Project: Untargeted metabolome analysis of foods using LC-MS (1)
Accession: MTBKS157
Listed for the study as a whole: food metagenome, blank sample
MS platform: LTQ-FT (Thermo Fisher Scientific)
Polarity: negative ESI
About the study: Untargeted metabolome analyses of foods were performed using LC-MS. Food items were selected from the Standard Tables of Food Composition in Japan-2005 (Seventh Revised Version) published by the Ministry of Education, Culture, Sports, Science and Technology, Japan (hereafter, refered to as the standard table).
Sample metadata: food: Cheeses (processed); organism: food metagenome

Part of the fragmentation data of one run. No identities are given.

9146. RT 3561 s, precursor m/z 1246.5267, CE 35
1114.457 72
1166.427 380
1210.208 43
1227.703 205
1228.430 999

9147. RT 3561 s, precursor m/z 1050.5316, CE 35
316.348 40
374.236 148
489.502 73
674.512 101
715.602 63
733.477 127
804.029 42
885.459 268
889.502 48
918.725 123
966.196 58
988.413 130
1032.519 999
1033.507 56

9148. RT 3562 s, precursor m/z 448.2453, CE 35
130.089 118
217.250 51
228.123 999
229.185 177
235.150 108
273.111 148
317.170 64
359.359 143
376.241 53
404.432 59
412.018 111
430.237 43

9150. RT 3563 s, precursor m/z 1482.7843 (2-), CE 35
1430.779 82
1442.748 999
1443.385 76

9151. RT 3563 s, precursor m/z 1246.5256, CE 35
1114.535 54
1166.465 473
1210.604 58
1228.002 416
1228.617 999

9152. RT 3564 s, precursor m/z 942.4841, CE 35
769.428 51
839.577 115
862.564 105
863.607 999
881.384 56
924.794 301
925.545 698

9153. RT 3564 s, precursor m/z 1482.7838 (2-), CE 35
1431.075 91
1443.061 999
1452.074 42

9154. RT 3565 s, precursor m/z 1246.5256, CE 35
1073.543 44
1114.562 42
1166.567 217
1167.609 379
1211.527 68
1228.388 999
1229.410 929

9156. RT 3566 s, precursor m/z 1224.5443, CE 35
1144.501 556
1206.416 999

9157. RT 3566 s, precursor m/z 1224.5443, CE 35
1144.560 504
1145.545 68
1206.456 999
1207.528 118

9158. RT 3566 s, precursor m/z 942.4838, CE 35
769.590 61
839.606 143
862.818 207
863.530 999
881.440 44
924.357 91
925.459 690

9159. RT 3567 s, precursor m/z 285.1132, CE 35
241.107 999
267.129 766

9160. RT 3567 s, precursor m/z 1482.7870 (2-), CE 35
1430.760 83
1442.821 999

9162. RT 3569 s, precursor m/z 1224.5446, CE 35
1144.572 567
1206.430 999

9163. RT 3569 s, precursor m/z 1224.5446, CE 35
1144.522 511
1145.535 84
1206.440 999
1207.409 144

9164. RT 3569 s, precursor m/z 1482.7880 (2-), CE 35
1430.807 105
1442.799 999

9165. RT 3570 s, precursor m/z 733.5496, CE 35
673.611 999

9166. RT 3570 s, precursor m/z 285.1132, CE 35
241.125 999
267.129 754

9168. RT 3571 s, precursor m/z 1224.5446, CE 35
1144.545 569
1206.374 999

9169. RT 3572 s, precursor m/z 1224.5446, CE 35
1144.552 496
1145.636 89
1206.439 999
1207.467 145

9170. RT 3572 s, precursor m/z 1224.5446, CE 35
1145.542 499
1207.424 999
1208.411 58

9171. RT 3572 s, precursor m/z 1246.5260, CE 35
396.344 41
1115.742 53
1166.449 228
1167.468 309
1210.587 47
1228.443 999
1229.483 744

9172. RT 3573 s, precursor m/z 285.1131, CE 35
241.193 999
267.160 753

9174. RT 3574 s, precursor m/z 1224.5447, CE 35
1145.534 504
1207.404 999
1208.459 51

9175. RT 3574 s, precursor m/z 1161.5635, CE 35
374.214 57
489.255 46
733.534 69
785.389 237
786.580 140
952.613 199
996.424 244
1099.621 50
1143.522 999

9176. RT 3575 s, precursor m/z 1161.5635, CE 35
374.297 85
489.402 46
671.314 40
733.450 145
785.422 226
786.432 225
787.405 75
804.443 41
952.499 174
953.532 80
996.361 399
997.571 122
1099.546 42
1143.558 999
1144.637 668

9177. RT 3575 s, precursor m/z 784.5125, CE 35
417.366 155
435.251 58
696.771 103
697.529 999
744.506 49

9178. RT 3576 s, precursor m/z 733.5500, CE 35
673.695 999

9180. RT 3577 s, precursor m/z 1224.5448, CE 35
1145.515 495
1146.547 52
1207.416 999
1208.430 103

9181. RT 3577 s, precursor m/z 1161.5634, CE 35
374.253 47
671.392 51
733.424 98
785.480 201
786.471 214
952.582 184
996.479 268
1099.558 80
1143.505 999

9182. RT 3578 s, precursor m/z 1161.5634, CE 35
374.215 53
489.393 48
733.399 115
785.500 199
786.442 257
787.422 65
804.501 53
897.390 42
903.502 46
952.501 192
953.602 103
996.414 331
997.522 126
1143.563 999
1144.632 624

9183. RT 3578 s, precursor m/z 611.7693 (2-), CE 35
572.001 999
593.790 50
594.405 42
1033.491 86
1034.497 41

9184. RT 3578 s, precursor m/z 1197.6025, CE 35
374.337 73
489.418 40
577.377 40
733.510 86
821.404 190
822.574 84
988.623 96
1032.515 302
1177.010 48
1179.438 999

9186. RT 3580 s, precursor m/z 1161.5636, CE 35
374.284 49
671.440 52
733.420 84
785.437 226
786.448 207
903.510 46
952.533 208
996.491 314
1099.582 56
1143.047 98
1143.649 999

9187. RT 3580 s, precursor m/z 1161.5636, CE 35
374.242 67
489.356 44
671.444 48
733.449 102
785.475 215
786.471 265
787.484 68
952.489 172
953.561 59
996.405 332
997.494 130
1099.600 50
1143.560 999
1144.619 559

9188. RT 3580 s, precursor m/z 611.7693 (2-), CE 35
572.018 999
593.737 73
1033.535 93

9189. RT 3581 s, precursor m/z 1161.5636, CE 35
734.510 72
785.597 64
786.445 195
787.513 185
788.408 56
953.407 194
954.503 47
996.340 58
997.410 282
998.467 85
1100.552 60
1144.508 999
1145.601 407

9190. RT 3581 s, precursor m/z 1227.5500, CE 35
1146.585 421
1147.526 133
1208.432 999
1209.590 324

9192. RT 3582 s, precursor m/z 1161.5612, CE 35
734.472 55
785.570 80
786.481 193
787.427 160
953.550 141
954.564 48
996.623 70
997.509 254
998.507 60
1100.534 42
1144.557 999
1145.582 325

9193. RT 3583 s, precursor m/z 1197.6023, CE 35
374.116 61
733.393 88
803.674 60
821.476 194
822.389 72
988.581 90
1032.507 176
1135.674 54
1179.565 999
